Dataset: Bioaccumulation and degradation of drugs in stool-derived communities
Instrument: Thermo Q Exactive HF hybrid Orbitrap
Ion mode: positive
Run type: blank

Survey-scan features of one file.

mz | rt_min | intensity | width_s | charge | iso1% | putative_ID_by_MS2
74.097 | 0.34 | 2.2e8 | 1 | - | - |
144.982 | 0.34 | 1.8e8 | 1 | 1 | 4 |
103.956 | 0.34 | 1.4e7 | 1 | - | - |
114.092 | 0.34 | 1.4e7 | 1 | - | - |
105.954 | 0.34 | 6.2e6 | 1 | - | - |
139.963 | 0.34 | 5.5e6 | 2 | - | - |
123.965 | 0.34 | 5.0e6 | 1 | - | - |
116.107 | 0.34 | 4.5e6 | 1 | - | - |
72.081 | 0.34 | 3.7e6 | 4 | - | - |
182.165 | 0.34 | 3.1e6 | 1 | - | - |
159.149 | 0.34 | 3.0e6 | 1 | - | - |
115.123 | 0.34 | 2.6e6 | 1 | - | - |
142.962 | 0.34 | 2.4e6 | 2 | 1 | 11 |
464.723 | 0.34 | 2.3e6 | 1 | 1 | 14 |
140.962 | 0.34 | 2.2e6 | 2 | - | - |
233.915 | 0.34 | 1.9e6 | 1 | - | - |
238.228 | 0.34 | 1.8e6 | 1 | - | - |
88.076 | 0.34 | 1.6e6 | 2 | - | - |
142.959 | 0.34 | 1.6e6 | 2 | 1 | 17 |
144.138 | 0.34 | 1.4e6 | 1 | - | - |
112.095 | 0.34 | 1.4e6 | 1 | - | - |
313.144 | 0.34 | 1.1e6 | 2 | - | - |
145.979 | 0.34 | 1.1e6 | 1 | - | - |
366.798 | 0.34 | 1.1e6 | 2 | - | - |
100.932 | 0.34 | 9.8e5 | 2 | - | - |
214.090 | 0.34 | 1.1e8 | 2 | 1 | 10 |
113.964 | 0.34 | 2.7e7 | 2 | 1 | 2 |
287.889 | 0.34 | 2.6e7 | 2 | 1 | 6 |
159.969 | 0.34 | 2.3e7 | 2 | - | - |
328.916 | 0.34 | 2.0e7 | 3 | 1 | 10 |
305.900 | 0.34 | 1.4e7 | 1 | 1 | 7 |
97.969 | 0.34 | 1.3e7 | 2 | - | - |
118.087 | 0.34 | 8.3e6 | 15 | 1 | 6 |
180.990 | 0.34 | 7.5e6 | 7 | 1 | 6 |
359.819 | 0.34 | 4.7e6 | 2 | - | - |
143.959 | 0.34 | 3.5e6 | 2 | - | - |
285.894 | 0.34 | 3.4e6 | 2 | - | - |
181.988 | 0.34 | 2.5e6 | 10 | - | - |
223.988 | 0.34 | 2.2e6 | 7 | - | - |
336.803 | 0.34 | 2.2e6 | 2 | - | - |
111.969 | 0.34 | 1.6e6 | 2 | - | - |
72.938 | 0.34 | 1.5e6 | 2 | - | - |
505.749 | 0.34 | 1.5e6 | 2 | 1 | 12 |
303.904 | 0.34 | 1.4e6 | 2 | - | - |
364.798 | 0.34 | 1.3e6 | 2 | - | - |
405.824 | 0.34 | 1.3e6 | 2 | - | - |
157.974 | 0.34 | 1.3e6 | 2 | - | - |
145.954 | 0.34 | 1.2e6 | 3 | - | - |
116.972 | 0.34 | 1.1e6 | 1 | - | - |
286.892 | 0.34 | 1.1e6 | 2 | - | - |
188.979 | 0.34 | 1.1e6 | 4 | - | - |
161.970 | 0.34 | 1.1e6 | 1 | - | - |
128.951 | 0.34 | 1.0e6 | 2 | - | - |
182.985 | 0.35 | 1.2e8 | 7 | 1 | 5 |
163.133 | 0.35 | 8.4e6 | 4 | 1 | 9 |
186.981 | 0.35 | 6.9e6 | 6 | - | - |
139.988 | 0.35 | 5.4e6 | 6 | - | - |
124.087 | 0.35 | 3.1e6 | 2 | - | - |
140.996 | 0.35 | 2.7e6 | 3 | - | - |
141.983 | 0.35 | 2.3e6 | 4 | - | - |
326.920 | 0.35 | 2.2e6 | 3 | - | - |
125.071 | 0.35 | 1.8e6 | 3 | - | - |
166.098 | 0.35 | 1.5e6 | 3 | - | - |
107.071 | 0.35 | 1.1e6 | 3 | - | - |
122.097 | 0.35 | 1.1e6 | 3 | - | - |
692.345 | 0.36 | 2.5e6 | 1 | 1 | 39 |
708.512 | 0.36 | 2.4e6 | 1 | 1 | 49 |
589.397 | 0.36 | 2.4e7 | 2 | 1 | 37 |
680.481 | 0.36 | 3.3e6 | 2 | 1 | 44 |
663.454 | 0.36 | 1.8e6 | 2 | 1 | 39 |
536.166 | 0.36 | 1.6e6 | 1 | - | - |
226.012 | 0.36 | 1.2e6 | 6 | - | - |
269.248 | 0.37 | 8.4e6 | 2 | - | - | C17H33O2+
311.295 | 0.37 | 4.2e6 | 2 | - | - |
328.321 | 0.37 | 3.1e6 | 2 | - | - |
384.347 | 0.37 | 2.5e6 | 2 | - | - |
314.305 | 0.37 | 2.1e6 | 2 | - | - |
356.316 | 0.37 | 2.1e6 | 2 | - | - |
353.342 | 0.37 | 1.9e6 | 2 | - | - |
370.368 | 0.37 | 1.9e6 | 2 | - | - |
398.363 | 0.37 | 1.4e6 | 2 | - | - |
381.337 | 0.37 | 1.1e6 | 2 | - | - |
385.246 | 0.38 | 5.0e7 | 2 | 1 | 20 | C19H37N4S2+
227.201 | 0.38 | 1.2e7 | 2 | - | - | C14H27O2+
605.392 | 0.38 | 5.8e6 | 2 | 1 | 38 |
390.249 | 0.38 | 4.6e6 | 2 | 1 | 19 |
297.243 | 0.38 | 4.5e6 | 2 | - | - |
244.227 | 0.38 | 4.0e6 | 2 | - | - |
300.253 | 0.38 | 3.8e6 | 2 | - | - |
374.254 | 0.38 | 3.5e6 | 4 | - | - |
286.274 | 0.38 | 3.2e6 | 2 | - | - |
342.300 | 0.38 | 3.1e6 | 1 | - | - |
314.269 | 0.38 | 2.6e6 | 2 | - | - |
614.464 | 0.38 | 2.1e6 | 2 | - | - |
339.290 | 0.38 | 1.9e6 | 3 | - | - |
356.279 | 0.38 | 1.5e6 | 2 | - | - |
414.322 | 0.38 | 1.4e6 | 2 | - | - |
400.342 | 0.38 | 1.3e6 | 2 | - | - |
309.279 | 0.38 | 1.2e6 | 2 | - | - |
337.274 | 0.38 | 1.1e6 | 2 | - | - |
442.389 | 0.38 | 1.0e6 | 2 | - | - |
362.218 | 0.38 | 1.8e7 | 3 | 1 | 18 | C17H32NO7+
378.213 | 0.38 | 1.5e7 | 2 | 1 | 17 | C17H32NO8+
302.196 | 0.38 | 1.3e7 | 2 | 1 | 16 | C15H28NO5+
569.406 | 0.38 | 1.1e7 | 2 | 1 | 38 |
346.223 | 0.38 | 1.0e7 | 2 | 1 | 17 | C17H32NO6+
274.201 | 0.38 | 1.0e7 | 2 | - | - | C14H28NO4+
316.212 | 0.38 | 7.0e6 | 2 | 1 | 20 |
255.196 | 0.38 | 6.7e6 | 2 | - | - |
248.149 | 0.38 | 6.1e6 | 2 | - | - |
351.235 | 0.38 | 5.7e6 | 2 | - | - |
330.228 | 0.38 | 5.6e6 | 2 | - | - |
232.154 | 0.38 | 4.8e6 | 2 | - | - |
402.249 | 0.38 | 4.6e6 | 2 | 1 | 18 |
258.207 | 0.38 | 3.9e6 | 2 | - | - |
272.222 | 0.38 | 3.8e6 | 2 | - | - |
300.217 | 0.38 | 3.3e6 | 2 | - | - |
286.201 | 0.38 | 2.6e6 | 2 | - | - |
344.243 | 0.38 | 2.6e6 | 3 | - | - |
316.248 | 0.38 | 2.4e6 | 2 | - | - |
314.233 | 0.38 | 2.3e6 | 2 | - | - |
302.233 | 0.38 | 2.3e6 | 2 | - | - |
167.143 | 0.38 | 2.2e6 | 2 | - | - |
297.206 | 0.38 | 2.2e6 | 2 | - | - |
295.227 | 0.38 | 2.1e6 | 2 | - | - |
241.180 | 0.38 | 2.1e6 | 2 | - | - |
372.275 | 0.38 | 1.9e6 | 2 | - | - |
446.275 | 0.38 | 1.8e6 | 4 | - | - |
342.228 | 0.38 | 1.7e6 | 2 | - | - |
283.227 | 0.38 | 1.7e6 | 2 | - | - |
358.295 | 0.38 | 1.7e6 | 2 | - | - |
448.291 | 0.38 | 1.7e6 | 5 | - | - |
267.232 | 0.38 | 1.6e6 | 2 | - | - |
237.185 | 0.38 | 1.6e6 | 2 | - | - |
414.358 | 0.38 | 1.5e6 | 2 | - | - |
416.337 | 0.38 | 1.5e6 | 2 | - | - |
458.275 | 0.38 | 1.4e6 | 2 | - | - |
430.280 | 0.38 | 1.4e6 | 3 | - | - |
432.295 | 0.38 | 1.3e6 | 4 | - | - |
428.337 | 0.38 | 1.2e6 | 2 | - | - |
444.296 | 0.38 | 1.2e6 | 2 | - | - |
339.253 | 0.38 | 1.1e6 | 2 | - | - |
344.170 | 0.38 | 1.0e6 | 3 | - | - |
265.216 | 0.38 | 1.0e6 | 2 | - | - |
288.181 | 0.39 | 2.2e7 | 2 | 1 | 16 |
244.155 | 0.39 | 1.9e7 | 2 | - | - | C12H22NO4+
304.176 | 0.39 | 1.3e7 | 2 | 1 | 15 |
230.175 | 0.39 | 1.0e7 | 2 | - | - |
255.159 | 0.39 | 9.6e6 | 2 | 1 | 17 | C14H23O4+
246.134 | 0.39 | 8.9e6 | 2 | - | - |
272.186 | 0.39 | 7.6e6 | 2 | - | - |
258.170 | 0.39 | 7.3e6 | 2 | - | - |
195.138 | 0.39 | 6.9e6 | 2 | - | - |
360.238 | 0.39 | 6.8e6 | 3 | 1 | 18 |
418.244 | 0.39 | 6.8e6 | 2 | 1 | 18 |
213.149 | 0.39 | 6.3e6 | 2 | - | - |
316.176 | 0.39 | 6.2e6 | 4 | - | - |
300.181 | 0.39 | 5.9e6 | 2 | - | - |
302.160 | 0.39 | 5.8e6 | 3 | - | - |
271.154 | 0.39 | 5.7e6 | 2 | - | - |
360.202 | 0.39 | 5.6e6 | 4 | 1 | 20 |
436.255 | 0.39 | 5.6e6 | 3 | 1 | 25 |
171.102 | 0.39 | 5.3e6 | 4 | - | - |
109.101 | 0.39 | 5.0e6 | 4 | - | - |
344.207 | 0.39 | 4.7e6 | 2 | - | - |
330.191 | 0.39 | 4.7e6 | 3 | - | - |
376.197 | 0.39 | 4.7e6 | 4 | 1 | 22 |
256.155 | 0.39 | 4.5e6 | 2 | - | - |
153.091 | 0.39 | 4.5e6 | 4 | - | - |
181.122 | 0.39 | 4.4e6 | 4 | - | - |
123.117 | 0.39 | 4.4e6 | 4 | - | - |
179.107 | 0.39 | 4.3e6 | 4 | - | - |
404.265 | 0.39 | 4.3e6 | 3 | - | - |
358.222 | 0.39 | 4.2e6 | 3 | - | - |
215.128 | 0.39 | 4.0e6 | 4 | - | - |
432.259 | 0.39 | 3.3e6 | 4 | 1 | 27 |
253.180 | 0.39 | 3.2e6 | 4 | - | - |
286.165 | 0.39 | 3.1e6 | 2 | - | - |
229.107 | 0.39 | 3.1e6 | 2 | - | - |
388.270 | 0.39 | 3.0e6 | 2 | - | - |
188.128 | 0.39 | 3.0e6 | 2 | - | - |
318.228 | 0.39 | 2.9e6 | 2 | - | - |
476.286 | 0.39 | 2.9e6 | 2 | - | - |
416.264 | 0.39 | 2.8e6 | 3 | - | - |
328.212 | 0.39 | 2.7e6 | 2 | - | - |
374.290 | 0.39 | 2.6e6 | 2 | - | - |
372.311 | 0.39 | 2.6e6 | 2 | - | - |
237.149 | 0.39 | 2.3e6 | 4 | - | - |
452.250 | 0.39 | 2.2e6 | 4 | - | - |
332.243 | 0.39 | 2.2e6 | 3 | - | - |
372.238 | 0.39 | 2.2e6 | 2 | - | - |
460.291 | 0.39 | 2.2e6 | 2 | - | - |
369.228 | 0.39 | 2.1e6 | 4 | - | - |
416.228 | 0.39 | 2.0e6 | 2 | - | - |
314.196 | 0.39 | 2.0e6 | 2 | - | - |
183.138 | 0.39 | 2.0e6 | 3 | - | - |
358.259 | 0.39 | 2.0e6 | 3 | - | - |
402.285 | 0.39 | 1.9e6 | 3 | - | - |
223.169 | 0.39 | 1.8e6 | 2 | - | - |
199.133 | 0.39 | 1.8e6 | 4 | - | - |
225.185 | 0.39 | 1.7e6 | 2 | - | - |
492.281 | 0.39 | 1.7e6 | 5 | - | - |
328.175 | 0.39 | 1.7e6 | 2 | - | - |
358.186 | 0.39 | 1.7e6 | 2 | - | - |
400.269 | 0.39 | 1.6e6 | 2 | - | - |
207.138 | 0.39 | 1.6e6 | 4 | - | - |
149.133 | 0.39 | 1.6e6 | 2 | - | - |
474.270 | 0.39 | 1.6e6 | 3 | - | - |
400.233 | 0.39 | 1.6e6 | 2 | - | - |
372.202 | 0.39 | 1.5e6 | 3 | - | - |
257.175 | 0.39 | 1.5e6 | 4 | - | - |
356.207 | 0.39 | 1.5e6 | 2 | - | - |
353.232 | 0.39 | 1.4e6 | 2 | - | - |
209.154 | 0.39 | 1.4e6 | 4 | - | - |
251.164 | 0.39 | 1.4e6 | 4 | - | - |
283.191 | 0.39 | 1.3e6 | 3 | - | - |
490.265 | 0.39 | 1.3e6 | 4 | - | - |
342.191 | 0.39 | 1.3e6 | 2 | - | - |
430.317 | 0.39 | 1.3e6 | 2 | - | - |
386.217 | 0.39 | 1.3e6 | 3 | - | - |
488.286 | 0.39 | 1.3e6 | 3 | - | - |
388.197 | 0.39 | 1.2e6 | 4 | - | - |
87.044 | 0.39 | 1.2e6 | 2 | - | - |
165.128 | 0.39 | 1.1e6 | 3 | - | - |
432.224 | 0.39 | 1.1e6 | 2 | - | - |
534.328 | 0.39 | 1.1e6 | 2 | - | - |
325.164 | 0.39 | 1.1e6 | 3 | - | - |
367.212 | 0.39 | 1.1e6 | 4 | - | - |
281.211 | 0.39 | 1.0e6 | 2 | - | - |
444.333 | 0.39 | 1.0e6 | 2 | - | - |
127.112 | 0.39 | 1.0e6 | 4 | - | - |
360.275 | 0.39 | 1.0e6 | 2 | - | - |
414.249 | 0.39 | 9.9e5 | 2 | - | - |
355.248 | 0.39 | 9.8e5 | 2 | - | - |
322.186 | 0.39 | 1.7e7 | 3 | 1 | 7 | C14H28NO7+
306.191 | 0.39 | 1.0e7 | 3 | - | - | C14H28NO6+
111.081 | 0.39 | 1.0e7 | 4 | - | - |
99.044 | 0.39 | 9.1e6 | 4 | - | - |
290.196 | 0.39 | 7.8e6 | 3 | 1 | 11 |
288.217 | 0.39 | 7.2e6 | 2 | - | - |
113.060 | 0.39 | 7.0e6 | 4 | - | - |
211.133 | 0.39 | 7.0e6 | 3 | - | - |
167.107 | 0.39 | 6.2e6 | 3 | - | - |
374.218 | 0.39 | 6.0e6 | 3 | 1 | 22 |
420.260 | 0.39 | 6.0e6 | 3 | 1 | 26 |
459.241 | 0.39 | 6.0e6 | 2 | - | - |
213.112 | 0.39 | 5.7e6 | 3 | - | - |
304.212 | 0.39 | 5.5e6 | 3 | - | - |
313.237 | 0.39 | 4.7e6 | 2 | - | - |
273.170 | 0.39 | 4.4e6 | 2 | - | - |
157.086 | 0.39 | 4.3e6 | 4 | - | - |
230.139 | 0.39 | 4.2e6 | 2 | - | - |
434.239 | 0.39 | 4.0e6 | 3 | 1 | 21 |
330.264 | 0.39 | 3.9e6 | 2 | - | - |
125.096 | 0.39 | 3.8e6 | 3 | - | - |
283.154 | 0.39 | 3.4e6 | 4 | - | - |
239.164 | 0.39 | 3.3e6 | 3 | - | - |
239.128 | 0.39 | 3.3e6 | 3 | - | - |
388.233 | 0.39 | 3.0e6 | 4 | - | - |
185.117 | 0.39 | 2.9e6 | 4 | - | - |
276.217 | 0.39 | 2.7e6 | 2 | - | - |
269.175 | 0.39 | 2.7e6 | 4 | - | - |
325.201 | 0.39 | 2.5e6 | 4 | - | - |
107.086 | 0.39 | 2.4e6 | 3 | - | - |
348.238 | 0.39 | 2.4e6 | 4 | - | - |
346.259 | 0.39 | 2.3e6 | 2 | - | - |
155.070 | 0.39 | 2.2e6 | 3 | - | - |
253.144 | 0.39 | 2.2e6 | 4 | - | - |
295.191 | 0.39 | 2.2e6 | 4 | - | - |
355.284 | 0.39 | 2.0e6 | 3 | - | - |
141.127 | 0.39 | 2.0e6 | 2 | - | - |
297.170 | 0.39 | 1.9e6 | 4 | - | - |
151.112 | 0.39 | 1.8e6 | 4 | - | - |
377.237 | 0.39 | 1.8e6 | 3 | - | - |
169.122 | 0.39 | 1.7e6 | 4 | - | - |
313.201 | 0.39 | 1.7e6 | 3 | - | - |
93.070 | 0.39 | 1.7e6 | 4 | - | - |
430.244 | 0.39 | 1.6e6 | 3 | - | - |
211.097 | 0.39 | 1.5e6 | 4 | - | - |
309.206 | 0.39 | 1.5e6 | 3 | - | - |
402.212 | 0.39 | 1.5e6 | 3 | - | - |
478.302 | 0.39 | 1.4e6 | 3 | - | - |
221.154 | 0.39 | 1.4e6 | 4 | - | - |
388.306 | 0.39 | 1.4e6 | 2 | - | - |
386.290 | 0.39 | 1.4e6 | 3 | - | - |
281.175 | 0.39 | 1.4e6 | 3 | - | - |
406.280 | 0.39 | 1.3e6 | 3 | - | - |
177.127 | 0.39 | 1.3e6 | 4 | - | - |
299.222 | 0.39 | 1.3e6 | 2 | - | - |
490.302 | 0.39 | 1.2e6 | 4 | - | - |
98.069 | 0.39 | 1.2e6 | 3 | - | - |
311.222 | 0.39 | 1.2e6 | 4 | - | - |
341.232 | 0.39 | 1.2e6 | 2 | - | - |
153.127 | 0.39 | 1.2e6 | 3 | - | - |
462.307 | 0.39 | 1.2e6 | 3 | - | - |
446.311 | 0.39 | 1.1e6 | 2 | - | - |
416.301 | 0.39 | 1.1e6 | 3 | - | - |
149.096 | 0.39 | 1.0e6 | 3 | - | - |
403.233 | 0.39 | 1.0e6 | 5 | - | - |
334.186 | 0.40 | 2.4e7 | 3 | 1 | 16 | C15H28NO7+
318.191 | 0.40 | 2.2e7 | 3 | 1 | 15 | C15H28NO6+
271.191 | 0.40 | 5.6e6 | 2 | - | - |
431.210 | 0.40 | 4.8e6 | 2 | - | - |
172.956 | 0.40 | 3.1e6 | 2 | - | - |
301.165 | 0.40 | 2.8e6 | 3 | - | - |
299.185 | 0.40 | 2.2e6 | 3 | - | - |
531.134 | 0.40 | 2.0e6 | 2 | - | - |
359.316 | 0.40 | 1.7e6 | 2 | - | - |
404.301 | 0.40 | 1.2e6 | 2 | - | - |
147.113 | 0.40 | 1.1e6 | 5 | - | - |
374.181 | 0.40 | 1.1e6 | 3 | - | - |
246.170 | 0.41 | 9.2e6 | 3 | 1 | 13 |
390.322 | 0.41 | 4.7e6 | 2 | - | - |
332.170 | 0.41 | 4.5e6 | 3 | - | - |
99.081 | 0.41 | 4.1e6 | 3 | - | - |
331.284 | 0.41 | 4.0e6 | 2 | - | - |
234.133 | 0.41 | 2.3e6 | 2 | - | - |
285.206 | 0.41 | 2.3e6 | 2 | - | - |
348.311 | 0.41 | 1.6e6 | 2 | - | - |
572.161 | 0.41 | 1.4e6 | 2 | - | - |
274.165 | 0.41 | 2.1e7 | 2 | 1 | 13 | C13H24NO5+
260.149 | 0.41 | 1.4e7 | 2 | - | - | C12H22NO5+
392.228 | 0.41 | 1.4e7 | 2 | 1 | 17 | C18H34NO8+
380.228 | 0.41 | 1.1e7 | 3 | 1 | 20 | C17H34NO8+
376.233 | 0.41 | 1.1e7 | 3 | - | - |
262.165 | 0.41 | 1.0e7 | 3 | 1 | 13 | C12H24NO5+
364.233 | 0.41 | 8.9e6 | 3 | 1 | 19 |
272.149 | 0.41 | 8.0e6 | 2 | - | - |
362.290 | 0.41 | 4.7e6 | 2 | - | - |
229.144 | 0.41 | 4.3e6 | 3 | - | - |
127.076 | 0.41 | 3.2e6 | 3 | - | - |
396.223 | 0.41 | 3.2e6 | 3 | 1 | 29 |
199.113 | 0.41 | 3.1e6 | 1 | - | - |
341.196 | 0.41 | 3.0e6 | 3 | - | - |
311.185 | 0.41 | 2.9e6 | 4 | - | - |
401.240 | 0.41 | 2.7e6 | 2 | - | - |
327.253 | 0.41 | 2.5e6 | 2 | - | - |
362.254 | 0.41 | 2.3e6 | 3 | - | - |
193.122 | 0.41 | 2.2e6 | 4 | - | - |
258.134 | 0.41 | 2.0e6 | 3 | - | - |
314.160 | 0.41 | 1.7e6 | 3 | - | - |
418.280 | 0.41 | 1.6e6 | 4 | - | - |
262.129 | 0.41 | 1.3e6 | 3 | - | - |
267.195 | 0.41 | 1.3e6 | 2 | - | - |
327.217 | 0.41 | 1.2e6 | 4 | - | - |
369.190 | 0.41 | 1.0e6 | 2 | - | - |
371.207 | 0.41 | 1.0e6 | 2 | - | - |
300.144 | 0.41 | 9.9e5 | 3 | - | - |
432.239 | 0.42 | 5.1e7 | 2 | 1 | 27 |
415.212 | 0.42 | 2.3e7 | 2 | 1 | 26 |
97.065 | 0.42 | 2.2e7 | 3 | - | - |
169.086 | 0.42 | 1.4e7 | 3 | 1 | 10 | C9H13O3+
320.207 | 0.42 | 1.3e7 | 2 | 1 | 16 |
348.202 | 0.42 | 8.6e6 | 4 | 1 | 17 |
95.086 | 0.42 | 8.2e6 | 4 | - | - |
332.207 | 0.42 | 7.3e6 | 4 | 1 | 14 |
137.096 | 0.42 | 6.2e6 | 4 | - | - |
121.101 | 0.42 | 6.1e6 | 4 | - | - |
227.128 | 0.42 | 6.1e6 | 3 | - | - |
408.223 | 0.42 | 5.9e6 | 2 | - | - |
460.270 | 0.42 | 5.8e6 | 2 | 1 | 43 |
406.244 | 0.42 | 4.7e6 | 2 | 1 | 19 |
320.171 | 0.42 | 4.7e6 | 4 | - | - |
255.123 | 0.42 | 4.6e6 | 2 | - | - |
390.213 | 0.42 | 4.4e6 | 4 | 1 | 18 |
450.270 | 0.42 | 4.4e6 | 2 | 1 | 25 |
225.112 | 0.42 | 4.2e6 | 2 | - | - |
119.086 | 0.42 | 4.1e6 | 2 | - | - |
139.112 | 0.42 | 4.1e6 | 4 | - | - |
346.186 | 0.42 | 3.8e6 | 4 | - | - |
109.065 | 0.42 | 3.7e6 | 4 | - | - |
448.255 | 0.42 | 3.4e6 | 3 | 1 | 25 |
285.170 | 0.42 | 3.4e6 | 4 | - | - |
438.270 | 0.42 | 3.4e6 | 2 | 1 | 28 |
334.223 | 0.42 | 3.3e6 | 4 | - | - |
434.275 | 0.42 | 3.3e6 | 3 | 1 | 27 |
404.228 | 0.42 | 3.3e6 | 4 | - | - |
315.180 | 0.42 | 3.2e6 | 3 | - | - |
269.138 | 0.42 | 3.2e6 | 3 | - | - |
243.159 | 0.42 | 3.2e6 | 2 | - | - |
308.207 | 0.42 | 3.1e6 | 2 | - | - |
257.139 | 0.42 | 2.9e6 | 2 | - | - |
378.249 | 0.42 | 2.8e6 | 3 | 1 | 23 |
165.091 | 0.42 | 2.8e6 | 4 | - | - |
454.265 | 0.42 | 2.7e6 | 3 | 1 | 26 |
260.186 | 0.42 | 2.6e6 | 2 | - | - |
209.117 | 0.42 | 2.6e6 | 3 | - | - |
422.275 | 0.42 | 2.4e6 | 2 | - | - |
420.223 | 0.42 | 2.2e6 | 3 | - | - |
91.055 | 0.42 | 2.2e6 | 4 | - | - |
329.196 | 0.42 | 2.1e6 | 4 | - | - |
327.180 | 0.42 | 2.1e6 | 3 | - | - |
359.207 | 0.42 | 2.0e6 | 2 | - | - |
225.149 | 0.42 | 2.0e6 | 3 | - | - |
406.208 | 0.42 | 2.0e6 | 3 | - | - |
299.149 | 0.42 | 2.0e6 | 3 | - | - |
281.138 | 0.42 | 1.9e6 | 2 | - | - |
313.165 | 0.42 | 1.8e6 | 3 | - | - |
111.044 | 0.42 | 1.8e6 | 4 | - | - |
204.123 | 0.42 | 1.8e6 | 4 | - | - |
